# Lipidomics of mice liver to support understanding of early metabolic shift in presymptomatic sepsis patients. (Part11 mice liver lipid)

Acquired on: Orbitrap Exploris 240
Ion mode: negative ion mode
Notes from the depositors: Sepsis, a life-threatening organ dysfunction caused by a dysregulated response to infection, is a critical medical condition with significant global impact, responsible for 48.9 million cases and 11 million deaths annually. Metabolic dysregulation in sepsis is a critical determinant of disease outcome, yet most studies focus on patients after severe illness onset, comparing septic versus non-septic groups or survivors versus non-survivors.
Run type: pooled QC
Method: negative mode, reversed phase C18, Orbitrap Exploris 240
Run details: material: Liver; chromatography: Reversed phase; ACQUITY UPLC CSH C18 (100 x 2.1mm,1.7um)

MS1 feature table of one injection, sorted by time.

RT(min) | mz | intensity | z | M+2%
7.99 | 953.130 | 1.2e6 | - | -
7.99 | 304.914 | 9.5e5 | - | -
7.99 | 985.212 | 8.7e5 | 1 | -
7.99 | 955.126 | 8.2e5 | 1 | 39
7.99 | 989.211 | 4.8e5 | - | -
7.99 | 993.201 | 4.5e5 | 1 | -
7.99 | 1067.212 | 3.3e5 | - | -
7.99 | 998.123 | 3.1e5 | - | -
7.99 | 995.127 | 2.5e5 | - | -
7.99 | 997.124 | 2.4e5 | - | -
7.99 | 238.056 | 2.3e5 | - | -
8.00 | 951.106 | 1.2e6 | - | -
8.00 | 742.160 | 8.2e5 | - | -
8.00 | 953.109 | 6.6e5 | - | -
8.00 | 313.055 | 4.7e5 | - | -
8.00 | 764.477 | 3.2e5 | - | -
8.00 | 1045.176 | 2.9e5 | - | -
8.00 | 1101.051 | 2.6e5 | - | -
8.00 | 440.888 | 1.9e5 | - | -
8.01 | 203.074 | 7.7e5 | - | -
8.01 | 203.082 | 5.8e5 | - | -
8.01 | 315.057 | 3.9e5 | - | -
8.01 | 655.159 | 3.6e5 | - | -
8.01 | 1089.183 | 3.0e5 | - | -
8.01 | 372.901 | 2.5e5 | - | -
8.01 | 243.053 | 2.5e5 | - | -
8.01 | 974.219 | 2.4e5 | - | -
8.01 | 1079.112 | 2.2e5 | - | -
8.02 | 1071.178 | 1.2e6 | 1 | 70
8.02 | 729.177 | 7.0e5 | - | -
8.02 | 1027.196 | 6.8e5 | - | -
8.02 | 730.178 | 6.1e5 | 1 | -
8.02 | 1007.151 | 5.4e5 | - | -
8.02 | 1092.104 | 4.3e5 | 1 | -
8.02 | 1012.230 | 4.2e5 | - | -
8.02 | 1035.158 | 4.2e5 | - | -
8.03 | 299.043 | 1.6e6 | - | -
8.03 | 670.120 | 1.3e6 | 1 | -
8.03 | 741.160 | 1.1e6 | - | -
8.03 | 987.210 | 8.2e5 | 1 | -
8.03 | 976.233 | 8.1e5 | - | -
8.03 | 981.228 | 7.9e5 | 1 | -
8.03 | 1030.454 | 4.9e5 | - | -
8.03 | 995.198 | 4.9e5 | 1 | -
8.03 | 1013.232 | 4.4e5 | 1 | -
8.03 | 931.225 | 4.4e5 | 1 | -
8.03 | 237.813 | 3.9e5 | - | -
8.03 | 227.493 | 3.1e5 | - | -
8.04 | 894.482 | 1.3e6 | 1 | -
8.04 | 962.468 | 9.7e5 | 1 | -
8.04 | 1065.220 | 8.0e5 | 1 | -
8.04 | 900.497 | 7.8e5 | - | -
8.04 | 242.944 | 4.4e5 | - | -
8.04 | 238.062 | 3.3e5 | - | -
8.04 | 238.312 | 3.1e5 | - | -
8.04 | 988.151 | 2.4e5 | - | -
8.04 | 311.169 | 2.2e5 | - | -
8.06 | 203.087 | 1.4e6 | - | -
8.06 | 937.182 | 7.4e5 | 1 | 62
8.06 | 317.072 | 6.4e5 | - | -
8.06 | 787.164 | 6.3e5 | 1 | -
8.06 | 201.071 | 5.9e5 | - | -
8.06 | 241.063 | 5.9e5 | - | -
8.06 | 1005.152 | 5.8e5 | 1 | -
8.06 | 242.056 | 5.2e5 | - | -
8.06 | 288.936 | 4.0e5 | - | -
8.06 | 1024.437 | 3.6e5 | - | -
8.06 | 1008.150 | 2.7e5 | - | -
8.07 | 833.515 | 1.3e6 | 1 | -
8.07 | 464.114 | 5.4e5 | - | -
8.07 | 840.575 | 4.8e5 | - | -
8.07 | 822.480 | 4.0e5 | - | -
8.07 | 1090.105 | 3.9e5 | - | -
8.07 | 848.486 | 2.9e5 | - | -
8.07 | 447.064 | 2.6e5 | - | -
8.08 | 1034.155 | 3.8e5 | - | -
8.08 | 901.500 | 3.3e5 | - | -
8.08 | 227.497 | 2.8e5 | - | -
8.09 | 862.490 | 4.7e5 | - | -
8.10 | 884.468 | 4.1e5 | - | -
8.11 | 767.533 | 9.2e5 | - | -
8.11 | 593.123 | 7.1e5 | - | -
8.11 | 820.172 | 5.6e5 | - | -
8.11 | 863.182 | 4.6e5 | - | -
8.11 | 841.581 | 3.2e5 | - | -
8.11 | 849.494 | 2.5e5 | - | -
8.11 | 865.591 | 2.3e5 | - | -
8.12 | 813.127 | 3.6e5 | - | -
8.12 | 656.086 | 2.9e5 | - | -
8.12 | 1054.155 | 2.5e5 | - | -
8.13 | 744.051 | 1.1e6 | - | -
8.13 | 654.088 | 9.4e5 | - | -
8.13 | 744.069 | 8.5e5 | - | -
8.13 | 673.096 | 6.2e5 | 1 | -
8.13 | 811.127 | 6.0e5 | - | -
8.13 | 773.533 | 4.7e5 | - | -
8.13 | 896.486 | 3.0e5 | - | -
8.13 | 595.125 | 2.2e5 | - | -
8.14 | 744.227 | 1.2e6 | 1 | 37
8.14 | 899.182 | 1.2e6 | 1 | 45
8.14 | 744.209 | 8.8e5 | - | -
8.14 | 861.182 | 8.6e5 | 1 | -
8.14 | 1480.036 | 3.4e5 | 1 | -
8.15 | 746.049 | 4.7e5 | - | -
8.15 | 744.252 | 4.2e5 | - | -
8.15 | 919.207 | 3.7e5 | - | -
8.15 | 982.090 | 2.1e5 | - | -
8.16 | 653.087 | 1.4e6 | - | -
8.16 | 671.098 | 1.1e6 | 1 | -
8.16 | 655.086 | 7.8e5 | - | -
8.16 | 892.173 | 7.8e5 | - | -
8.16 | 845.469 | 7.2e5 | - | -
8.16 | 859.184 | 7.1e5 | - | -
8.16 | 877.213 | 3.0e5 | - | -
8.17 | 926.076 | 8.7e5 | 1 | -
8.17 | 812.128 | 4.4e5 | - | -
8.17 | 918.207 | 3.2e5 | - | -
8.17 | 828.494 | 2.9e5 | - | -
8.17 | 851.486 | 2.9e5 | - | -
8.17 | 974.423 | 2.7e5 | - | -
8.17 | 799.481 | 1.7e5 | - | -
8.19 | 922.076 | 1.1e6 | 1 | 97
8.19 | 893.172 | 7.6e5 | - | -
8.19 | 810.566 | 3.1e5 | - | -
8.19 | 864.166 | 1.7e5 | - | -
8.20 | 852.575 | 1.5e6 | 1 | -
8.20 | 860.184 | 6.2e5 | - | -
8.20 | 882.192 | 6.2e5 | 1 | -
8.20 | 790.559 | 5.5e5 | - | -
8.21 | 844.465 | 1.3e6 | - | -
8.21 | 912.454 | 6.6e5 | 1 | -
8.21 | 850.481 | 6.1e5 | - | -
8.21 | 1055.044 | 4.1e5 | 1 | 87
8.21 | 772.465 | 3.6e5 | 1 | -
8.21 | 812.475 | 3.2e5 | - | -
8.21 | 918.472 | 1.8e5 | - | -
8.21 | 866.455 | 1.7e5 | - | -
8.22 | 879.194 | 1.7e6 | 1 | 68
8.22 | 958.535 | 5.8e5 | 1 | -
8.22 | 1430.022 | 3.1e5 | 1 | -
8.22 | 964.551 | 2.6e5 | - | -
8.22 | 846.472 | 2.4e5 | - | -
8.22 | 1165.104 | 2.3e5 | 1 | -
8.22 | 993.170 | 2.3e5 | - | -
8.22 | 1013.180 | 1.9e5 | - | -
8.22 | 920.206 | 1.8e5 | - | -
8.22 | 1163.107 | 1.7e5 | - | -
8.23 | 1145.093 | 3.7e5 | 1 | 97
8.23 | 1101.050 | 3.1e5 | 1 | 93
8.23 | 980.438 | 2.8e5 | - | -
8.23 | 1027.523 | 2.2e5 | - | -
8.24 | 896.562 | 1.0e6 | 1 | 13
8.24 | 818.547 | 4.1e5 | 1 | -
8.24 | 1133.132 | 3.3e5 | - | -
8.24 | 788.524 | 3.2e5 | - | -
8.24 | 803.104 | 2.6e5 | - | -
8.24 | 791.561 | 2.3e5 | - | -
8.24 | 880.538 | 2.2e5 | - | -
8.24 | 877.164 | 1.9e5 | - | -
8.25 | 445.084 | 5.4e5 | - | -
8.25 | 757.191 | 5.1e5 | - | -
8.25 | 713.145 | 4.7e5 | 1 | 49
8.25 | 877.122 | 4.4e5 | - | -
8.25 | 879.122 | 4.2e5 | - | -
8.25 | 758.192 | 4.1e5 | - | -
8.25 | 831.586 | 3.6e5 | - | -
8.25 | 876.478 | 2.4e5 | - | -
8.25 | 834.448 | 1.8e5 | - | -
8.26 | 595.100 | 1.4e6 | 1 | 39
8.26 | 967.174 | 4.1e5 | 1 | 63
8.26 | 921.158 | 1.7e5 | - | -
8.27 | 1085.128 | 7.1e5 | 1 | 98
8.27 | 878.122 | 4.5e5 | - | -
8.27 | 821.187 | 3.8e5 | - | -
8.27 | 1131.134 | 3.3e5 | 1 | -
8.27 | 1026.521 | 3.2e5 | - | -
8.27 | 829.194 | 3.0e5 | 1 | 65
8.27 | 1134.135 | 2.5e5 | 1 | -
8.27 | 1090.112 | 2.3e5 | 1 | 71
8.27 | 805.104 | 1.7e5 | - | -
8.28 | 822.187 | 3.5e5 | 1 | 24
8.28 | 759.189 | 2.9e5 | 1 | -
8.28 | 814.499 | 2.5e5 | - | -
8.28 | 880.119 | 2.2e5 | - | -
8.28 | 446.085 | 1.7e5 | - | -
8.29 | 875.158 | 1.4e6 | 1 | -
8.29 | 902.114 | 3.8e5 | - | -
8.29 | 1082.167 | 1.8e5 | 1 | -
8.30 | 937.181 | 1.5e6 | 1 | 70
8.30 | 793.169 | 1.1e6 | 1 | 100
8.30 | 820.189 | 5.5e5 | - | -
8.30 | 892.085 | 4.9e5 | 1 | 77
8.32 | 1005.166 | 4.3e5 | 1 | -
8.32 | 568.495 | 3.7e5 | 1 | -
8.32 | 884.053 | 1.6e5 | 1 | -
8.33 | 1035.089 | 2.7e5 | - | -
8.34 | 1007.154 | 5.4e5 | 1 | 60
8.34 | 1054.153 | 3.7e5 | 1 | 47
8.35 | 894.157 | 1.6e6 | - | -
8.35 | 931.137 | 4.9e5 | - | -
